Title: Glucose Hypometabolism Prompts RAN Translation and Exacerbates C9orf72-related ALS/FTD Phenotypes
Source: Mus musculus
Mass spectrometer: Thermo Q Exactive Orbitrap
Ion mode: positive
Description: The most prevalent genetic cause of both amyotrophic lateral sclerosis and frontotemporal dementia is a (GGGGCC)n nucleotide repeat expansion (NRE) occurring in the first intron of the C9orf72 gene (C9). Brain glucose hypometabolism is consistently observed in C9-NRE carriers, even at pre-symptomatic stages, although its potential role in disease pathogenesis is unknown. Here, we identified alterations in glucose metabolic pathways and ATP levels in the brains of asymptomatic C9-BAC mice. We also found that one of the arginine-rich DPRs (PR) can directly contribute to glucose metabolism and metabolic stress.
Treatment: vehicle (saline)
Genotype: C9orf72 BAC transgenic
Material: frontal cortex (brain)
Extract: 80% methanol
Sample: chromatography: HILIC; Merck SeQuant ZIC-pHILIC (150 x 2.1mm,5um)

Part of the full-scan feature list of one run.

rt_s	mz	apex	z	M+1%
721	260.033	6.0e4	-	-
721	228.122	5.2e4	-	-
721	177.032	3.1e4	-	-
722	120.065	3.9e5	-	-
722	276.013	1.9e5	-	-
722	276.154	1.7e5	-	-
722	199.034	1.6e5	-	-
722	182.063	1.2e5	-	-
722	395.066	7.9e4	-	-
722	156.026	7.3e4	-	-
722	484.275	6.5e4	-	-
722	466.060	6.4e4	-	-
722	207.158	5.8e4	-	-
722	160.096	5.3e4	-	-
722	223.089	4.9e4	-	-
722	353.990	4.2e4	-	-
722	134.081	3.6e4	-	-
722	165.136	3.3e4	-	-
722	175.118	2.8e4	-	-
723	304.160	2.9e5	-	-
723	122.027	1.5e5	-	-
723	500.089	1.1e5	-	-
723	347.024	1.0e5	-	-
723	257.088	6.7e4	-	-
723	346.045	5.6e4	-	-
723	389.130	5.0e4	-	-
723	79.989	4.6e4	-	-
723	273.118	3.7e4	-	-
723	297.033	3.2e4	-	-
725	212.042	2.2e5	1	17
725	220.018	2.2e5	-	-
725	342.068	1.6e5	-	-
725	285.120	1.3e5	-	-
725	391.283	1.0e5	-	-
725	309.164	7.9e4	-	-
725	290.133	6.9e4	-	-
725	257.041	6.5e4	-	-
725	210.075	6.2e4	-	-
725	235.992	4.4e4	-	-
725	204.122	4.1e4	-	-
